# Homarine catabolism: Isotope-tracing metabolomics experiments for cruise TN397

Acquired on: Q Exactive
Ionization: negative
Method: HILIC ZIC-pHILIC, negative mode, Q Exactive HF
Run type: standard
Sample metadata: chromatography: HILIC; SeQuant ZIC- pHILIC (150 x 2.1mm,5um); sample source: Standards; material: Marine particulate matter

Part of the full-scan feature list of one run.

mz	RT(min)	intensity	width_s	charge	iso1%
61.0174	3.71	6.0e5	13	-	-
108.9953	3.76	3.1e7	13	1	2
79.9562	3.76	1.4e6	12	-	-
166.0172	3.84	5.4e5	5	-	-
61.9871	3.90	4.2e6	18	-	-
135.9441	4.07	8.8e5	101	-	-
68.0129	4.07	6.9e5	59	-	-
87.0440	4.07	5.0e5	101	-	-
126.9040	4.08	3.8e7	8	-	-
111.0189	4.08	4.1e6	15	1	5
80.9640	4.08	9.6e5	52	-	-
188.9049	4.08	8.4e5	9	-	-
132.0557	4.10	1.5e6	3	1	9
380.7141	4.10	6.8e5	6	-	-
110.0349	4.10	4.9e5	45	-	-
249.9767	4.11	6.4e5	344	-	-
61.9871	4.19	1.3e7	11	-	-
166.0172	4.24	9.7e6	27	-	-
61.0166	4.24	8.5e5	5	-	-
76.9688	4.37	5.2e5	17	-	-
92.0246	4.39	7.1e5	8	-	-
92.0242	4.51	1.3e6	18	-	-
107.0433	4.51	7.4e5	9	-	-
61.9871	4.57	3.9e6	13	-	-
80.9640	4.60	8.0e5	7	-	-
134.0461	4.60	5.5e5	5	-	-
134.0462	4.66	1.1e6	4	-	-
61.9871	4.68	4.1e6	5	-	-
80.9640	4.72	9.3e5	7	-	-
92.0243	4.77	1.4e6	14	-	-
66.0085	4.77	1.3e6	4	-	-
81.0446	4.77	1.2e6	33	-	-
68.0129	4.77	1.2e6	7	-	-
120.0556	4.77	1.2e6	14	1	6
121.0509	4.77	1.2e6	11	-	-
107.0432	4.77	9.4e5	5	-	-
131.0353	4.77	7.6e5	32	-	-
122.0349	4.77	6.7e5	12	-	-
150.0664	4.77	5.4e5	19	-	-
61.9871	4.83	4.0e6	11	-	-
80.9640	4.83	9.2e5	6	-	-
76.9688	4.84	5.8e5	25	-	-
107.0433	4.89	7.8e5	9	-	-
111.0553	4.89	5.1e5	61	-	-
61.9871	4.97	4.0e6	6	-	-
134.0462	5.07	7.1e6	29	1	6
80.9640	5.07	8.2e5	15	-	-
92.0242	5.09	1.1e6	14	-	-
61.9871	5.12	4.0e6	5	-	-
135.9441	5.12	8.4e5	10	-	-
61.0167	5.16	1.0e6	5	-	-
61.9871	5.22	4.3e6	6	-	-
80.9640	5.28	1.1e6	14	-	-
92.0243	5.30	1.2e6	37	-	-
135.9441	5.39	9.0e5	15	-	-
61.9871	5.44	4.2e6	26	-	-
61.0165	5.53	9.0e5	7	-	-
107.0433	5.54	6.9e5	12	-	-
133.0509	5.69	6.7e5	44	-	-
61.0012	5.79	4.8e5	6	-	-
65.0133	5.91	1.8e6	17	-	-
82.0286	5.91	7.2e5	17	-	-
111.0553	5.91	7.2e5	5	-	-
110.0349	5.91	6.6e5	16	-	-
76.9868	5.91	5.8e5	4	-	-
83.0239	5.92	4.1e6	12	1	3
91.0290	5.92	2.6e6	66	1	7
92.0242	5.92	1.7e6	11	-	-
120.0556	5.92	1.1e6	39	-	-
68.0129	5.92	1.0e6	6	-	-
136.0507	5.92	8.6e5	16	-	-
66.0085	5.92	7.7e5	4	-	-
121.0509	5.92	7.5e5	30	-	-
95.0239	5.92	7.2e5	16	-	-
147.0667	5.92	6.2e5	16	-	-
163.0617	5.92	6.1e5	16	1	11
122.0349	5.92	5.9e5	12	-	-
61.9871	5.94	4.2e6	66	-	-
61.0005	5.94	5.8e5	44	-	-
107.0352	5.97	3.3e6	16	1	4
132.0557	5.97	1.6e6	38	-	-
105.0447	5.97	9.0e5	39	-	-
131.0353	5.97	7.9e5	16	-	-
133.0510	5.97	7.1e5	14	-	-
122.0237	5.98	6.8e5	9	-	-
135.9441	6.00	9.1e5	153	-	-
81.0446	6.04	1.3e6	16	-	-
145.0511	6.04	1.3e6	16	-	-
133.0509	6.04	8.8e5	4	-	-
121.0509	6.04	8.8e5	19	1	6
123.0553	6.04	7.5e5	51	1	7
148.0507	6.04	7.1e5	16	-	-
134.0350	6.04	6.1e5	34	-	-
150.0664	6.04	5.8e5	35	-	-
61.0166	6.15	1.1e6	8	-	-
61.0174	6.18	5.4e5	4	-	-
80.9640	6.20	9.2e5	29	-	-
122.0349	6.21	6.6e5	14	-	-
122.0237	6.24	1.2e6	15	1	9
124.0506	6.27	8.9e5	9	-	-
74.0235	6.32	5.2e5	39	-	-
116.0342	6.33	2.4e6	33	-	-
122.0237	6.33	1.3e6	12	-	-
61.0166	6.33	7.8e5	11	-	-
80.9640	6.38	8.8e5	29	-	-
95.9790	6.39	5.6e5	80	-	-
328.0455	6.44	2.4e6	60	-	-
124.0506	6.45	1.5e6	15	1	6
132.0557	6.50	1.0e6	14	-	-
111.0189	6.53	2.3e6	24	-	-
243.0622	6.53	2.1e6	24	1	11
61.0165	6.56	1.3e6	7	-	-
61.0175	6.56	5.6e5	8	-	-
124.9903	6.63	1.9e7	15	1	2
369.0611	6.63	1.0e6	15	1	15
121.0509	6.69	9.7e5	10	-	-
66.0085	6.69	6.3e5	5	-	-
61.0006	6.74	5.8e5	53	-	-
130.0863	6.83	2.1e6	21	1	7
80.9640	6.86	9.4e5	7	-	-
135.0303	6.90	4.1e6	14	1	6
61.0165	6.92	9.1e5	5	-	-
61.0174	6.95	7.3e5	4	-	-
61.9871	6.98	3.6e6	18	-	-
292.1040	6.99	1.5e6	36	-	-
95.9790	7.02	5.6e5	10	-	-
89.0232	7.14	4.9e5	40	-	-
91.0290	7.24	1.2e6	20	-	-
76.9868	7.24	4.9e5	4	-	-
91.0290	7.28	1.6e6	5	-	-
132.0557	7.28	1.2e6	30	-	-
61.9871	7.30	3.8e6	17	-	-
80.9640	7.33	1.1e6	10	-	-
166.0536	7.37	2.7e6	614	-	-
91.0290	7.37	1.3e6	8	-	-
61.9871	7.42	3.6e6	7	-	-
80.9157	7.42	6.1e5	10	-	-
78.9177	7.42	5.5e5	8	-	-
91.0290	7.51	1.2e6	5	-	-
61.9871	7.56	3.7e6	5	-	-
138.0221	7.62	8.6e6	14	1	3
110.0349	7.63	9.9e5	12	-	-
91.0290	7.65	7.5e5	11	-	-
61.0166	7.66	9.1e5	5	-	-
61.0166	7.82	8.9e5	11	-	-
172.9572	7.85	7.0e5	18	-	-
61.0174	7.85	5.4e5	11	-	-
91.0290	8.00	9.8e5	24	-	-
80.9640	8.04	9.1e5	6	-	-
155.0011	8.09	1.8e7	13	1	3
266.0897	8.10	4.5e6	16	1	12
61.0166	8.15	9.2e5	5	-	-
121.0495	8.19	2.4e6	12	1	4
132.0557	8.22	8.3e5	8	-	-
91.0290	8.28	1.0e6	9	1	8
83.0239	8.31	1.6e6	38	1	3
61.0172	8.31	5.6e5	9	-	-
107.0352	8.36	2.7e6	9	1	3
132.0558	8.36	1.4e6	5	1	6
91.0290	8.36	1.3e6	39	-	-
145.0511	8.36	7.2e5	13	-	-
121.0511	8.36	7.1e5	5	-	-
134.0350	8.36	5.6e5	12	-	-
133.0510	8.36	5.4e5	18	-	-
131.0354	8.36	5.2e5	8	-	-
148.0508	8.36	5.0e5	19	-	-
61.0165	8.39	6.7e5	10	-	-
182.0122	8.42	5.1e5	11	-	-
95.9790	8.47	6.7e5	88	-	-
293.1146	8.52	3.1e6	21	-	-
80.9640	8.53	1.2e6	41	-	-
96.9686	8.53	6.7e5	12	-	-
208.9342	8.53	5.8e5	10	-	-
61.0174	8.63	4.9e5	5	-	-
76.9688	8.67	8.3e5	349	-	-
95.9790	8.69	6.6e5	18	-	-
110.0349	8.76	5.7e5	18	-	-
154.0171	8.78	1.0e7	14	1	3
242.0782	8.79	2.6e6	13	1	9
80.9640	8.79	9.7e5	17	-	-
61.0167	8.79	9.3e5	6	-	-
96.9763	8.87	4.9e5	263	-	-
61.0165	8.99	1.0e6	6	-	-
61.0174	9.02	7.9e5	7	-	-
121.0510	9.11	5.4e5	7	-	-
91.0290	9.13	1.1e6	18	-	-
172.9572	9.17	1.1e6	32	-	-
61.0166	9.22	7.2e5	5	-	-
80.9640	9.25	9.6e5	16	-	-
391.5716	9.25	8.4e5	16	2	30
784.1504	9.25	5.9e5	16	1	29
455.0977	9.31	6.9e5	23	-	-
227.0448	9.33	5.4e5	21	-	-
91.0290	9.36	1.1e6	30	-	-
132.0557	9.36	8.4e5	15	-	-
80.9640	9.39	1.0e6	23	-	-
135.0289	9.42	1.1e7	11	1	4
124.0063	9.52	1.1e7	14	1	2
96.9763	9.57	5.2e5	29	-	-
282.0846	9.63	2.3e6	15	1	11
61.0166	9.63	9.3e5	5	-	-
94.9795	9.69	1.3e7	503	-	-
239.1149	9.74	2.3e6	12	1	12
61.0166	9.74	6.8e5	8	-	-
61.0175	9.75	5.7e5	6	-	-
160.0607	9.84	7.5e6	10	1	7
142.0500	9.84	1.2e6	9	1	8
116.0706	9.86	5.7e5	9	-	-
91.0290	9.93	8.0e5	15	-	-
141.0660	10.07	3.4e6	10	1	7
91.0290	10.07	9.8e5	24	1	5
135.9441	10.13	7.0e5	116	-	-
79.9562	10.14	4.9e5	12	-	-
139.9598	10.17	2.2e6	12	-	-
171.9321	10.17	5.9e5	11	-	-
61.0166	10.20	5.4e5	8	-	-
61.9959	10.31	5.4e5	130	-	-
154.0171	10.39	8.3e6	17	-	-
253.0929	10.43	2.7e6	12	1	10
80.9640	10.46	8.6e5	20	-	-
91.0290	10.57	9.3e5	17	-	-
195.0505	10.64	7.4e6	11	1	7
61.0165	10.66	6.0e5	4	-	-
80.9640	10.73	8.1e5	25	-	-
181.0711	10.80	6.1e6	11	1	7
61.0166	10.90	6.9e5	6	-	-
91.0290	10.95	8.9e5	17	-	-
61.9871	10.96	2.1e6	6	-	-
132.0557	11.03	7.6e5	80	-	-
154.9465	11.04	6.0e5	33	-	-
91.0290	11.09	9.7e5	9	-	-
172.9572	11.13	2.2e6	35	-	-
61.9871	11.15	2.3e6	60	-	-
76.9688	11.15	8.0e5	120	-	-
91.0290	11.23	7.6e5	6	-	-
146.0450	11.29	1.8e6	10	1	6
225.0991	11.29	1.3e6	23	1	10
61.0166	11.37	6.4e5	7	-	-
90.9702	11.37	5.9e5	96	-	-
91.0290	11.40	9.2e5	12	-	-
132.0557	11.40	8.6e5	23	-	-
346.0560	11.41	5.8e5	28	-	-
128.0343	11.44	5.8e5	10	-	-
188.0559	11.46	9.7e6	10	1	7
662.1025	11.49	6.6e5	21	-	-
91.0290	11.52	8.9e5	9	-	-
125.0168	11.54	5.4e5	6	1	10
138.0221	11.58	1.9e6	15	1	4
90.9702	11.58	5.5e5	7	-	-
74.9926	11.60	7.7e5	75	-	-
125.0168	11.60	7.2e5	5	-	-
152.0015	11.61	1.1e6	11	-	-
107.0356	11.61	5.2e5	7	-	-
91.0290	11.82	1.0e6	16	-	-
132.0557	11.82	8.9e5	37	-	-
91.0290	11.92	9.4e5	12	-	-
107.0355	11.94	9.0e5	6	-	-
90.9702	11.94	6.9e5	4	-	-
61.0166	11.94	5.4e5	6	-	-
160.0607	12.05	1.2e6	17	1	7
61.9871	12.11	2.1e6	6	-	-
80.9640	12.14	1.2e6	22	-	-
61.0166	12.14	6.5e5	7	-	-
61.9871	12.17	2.2e6	6	-	-
91.0290	12.22	8.8e5	4	-	-
80.9640	12.24	1.4e6	28	-	-
61.0173	12.24	7.2e5	9	-	-
156.0294	12.28	1.8e6	9	1	6
90.9702	12.33	8.5e5	29	-	-
95.9790	12.33	6.2e5	38	-	-
90.0086	12.36	6.1e5	32	-	-
107.0352	12.37	3.3e6	43	1	5
91.0290	12.37	2.0e6	10	-	-
132.0557	12.37	1.7e6	49	1	9
163.0618	12.37	6.9e5	42	1	7
123.0554	12.37	6.2e5	49	-	-
92.0243	12.39	1.2e6	11	-	-
122.0349	12.39	7.6e5	17	-	-
121.0509	12.39	7.5e5	43	-	-
61.9959	12.40	5.9e5	61	-	-
61.0166	12.42	1.1e6	10	-	-
61.0175	12.42	5.1e5	7	-	-
129.0183	12.43	3.4e6	10	1	6
85.0283	12.43	1.4e6	10	1	6
61.9871	12.51	2.3e6	13	-	-
90.9702	12.51	9.1e5	6	-	-
105.0447	12.51	8.3e5	14	-	-
81.0446	12.51	7.8e5	112	-	-
131.0354	12.51	7.7e5	32	-	-
134.0350	12.51	6.3e5	25	-	-
133.0510	12.51	5.8e5	43	-	-
171.0670	12.51	5.3e5	14	1	16
157.0512	12.51	4.8e5	14	-	-
83.0239	12.53	3.2e6	48	-	-
65.0133	12.53	2.1e6	42	-	-
91.0290	12.53	1.9e6	8	-	-
92.0243	12.53	1.3e6	24	1	5
145.0511	12.53	1.2e6	43	1	7
68.0130	12.53	1.2e6	43	-	-
76.9868	12.53	1.0e6	4	-	-
136.0507	12.53	8.8e5	43	-	-
82.0287	12.53	8.7e5	48	-	-
120.0557	12.53	7.8e5	25	-	-
66.0085	12.53	7.7e5	4	-	-
148.0508	12.53	7.6e5	48	-	-
95.0240	12.53	6.3e5	39	-	-
110.0349	12.53	5.9e5	33	-	-
111.0553	12.53	5.7e5	34	-	-
86.0236	12.53	5.5e5	159	-	-
150.0664	12.53	4.9e5	44	-	-
65.9974	12.53	4.9e5	27	-	-
90.9702	12.59	9.1e5	8	-	-
91.0290	12.62	1.8e6	40	-	-
171.0057	12.62	6.9e5	18	-	-
122.0349	12.62	5.2e5	6	1	8
107.0240	12.62	4.9e5	48	-	-
167.9965	12.66	2.1e6	10	1	4
90.9702	12.71	9.4e5	5	-	-
105.0447	12.76	7.8e5	28	-	-
134.0350	12.76	5.6e5	24	-	-
122.0349	12.76	5.4e5	20	-	-
61.0166	12.79	5.8e5	10	-	-
606.0747	12.80	6.3e5	13	1	24
90.9702	12.82	9.0e5	6	-	-
120.0557	12.82	6.4e5	30	-	-
92.0243	12.83	1.0e6	19	-	-
61.9871	12.88	1.9e6	12	-	-
96.9686	12.88	5.6e5	258	-	-
90.9702	12.90	1.0e6	7	-	-
96.9686	12.93	6.1e5	17	-	-
341.1092	12.97	1.2e6	11	1	14
90.9702	13.00	9.8e5	6	-	-
61.9871	13.11	1.7e6	6	-	-
243.0180	13.16	1.2e6	35	-	-
90.9702	13.30	1.2e6	18	-	-
80.9640	13.34	8.8e5	37	-	-
259.0226	13.36	5.1e5	16	-	-
90.9702	13.50	1.2e6	6	-	-
61.0006	13.51	5.6e5	79	-	-
61.9959	13.51	5.1e5	256	-	-
61.0009	13.56	4.9e5	17	-	-
61.0174	13.60	5.7e5	4	-	-
91.0290	13.62	1.8e6	6	-	-
92.0243	13.62	1.1e6	16	-	-
68.0129	13.62	9.8e5	42	-	-
122.0349	13.62	7.4e5	6	-	-
120.0557	13.62	7.1e5	52	-	-
66.0085	13.62	6.2e5	6	-	-
95.0239	13.62	5.1e5	54	-	-
121.0509	13.62	5.1e5	46	-	-
131.0354	13.66	6.7e5	21	-	-
90.9702	13.69	1.2e6	13	-	-
80.9640	13.77	8.6e5	15	-	-
92.0243	13.77	8.4e5	11	-	-
61.9871	13.79	1.4e6	11	-	-
565.0481	13.82	6.3e5	12	1	16
150.9698	13.85	2.3e6	11	1	4
80.9640	13.85	8.7e5	6	-	-
61.0173	13.85	5.0e5	10	-	-
186.9468	13.86	7.6e6	10	1	3
92.0243	14.00	9.5e5	10	-	-
76.9868	14.00	5.6e5	4	-	-
90.9702	14.03	1.2e6	18	-	-
61.0166	14.05	7.4e5	5	-	-
91.0290	14.06	1.5e6	39	-	-
92.0243	14.06	8.6e5	17	-	-
122.0349	14.06	5.6e5	8	-	-
259.0226	14.23	5.1e5	16	1	9
76.9868	14.25	5.2e5	4	-	-
80.9640	14.26	9.9e5	4	-	-
61.9871	14.31	1.5e6	22	-	-
61.0166	14.54	6.5e5	9	-	-
91.0290	14.59	7.6e5	10	-	-
61.0173	14.59	5.0e5	3	-	-
138.9697	14.63	4.0e6	13	1	2
91.0290	14.73	9.1e5	17	-	-
96.9589	14.79	6.2e6	19	-	-
61.0165	14.82	6.4e5	6	-	-
92.0243	14.85	6.0e5	90	-	-
80.9640	14.91	1.2e6	14	-	-
61.9871	14.96	1.5e6	56	-	-
80.9640	14.97	8.7e5	6	-	-
132.0557	15.00	6.3e5	4	-	-
91.0290	15.08	7.6e5	20	-	-
132.0557	15.08	5.1e5	6	-	-
132.0557	15.19	4.9e5	11	-	-
91.0290	15.33	6.9e5	7	-	-
61.9871	15.42	1.2e6	6	-	-
91.0290	15.44	7.4e5	7	-	-
91.0290	15.52	8.8e5	30	-	-
132.0557	15.52	6.5e5	40	-	-
80.9640	15.67	7.3e5	45	-	-
61.9871	15.78	1.2e6	6	-	-
116.9274	15.83	5.7e5	5	-	-
61.9871	15.92	1.1e6	8	-	-
61.0165	15.97	8.5e5	7	-	-
91.0290	16.00	6.6e5	8	-	-
91.0290	16.14	7.9e5	7	-	-
61.9871	16.18	1.1e6	17	-	-
132.0557	16.20	6.7e5	5	-	-
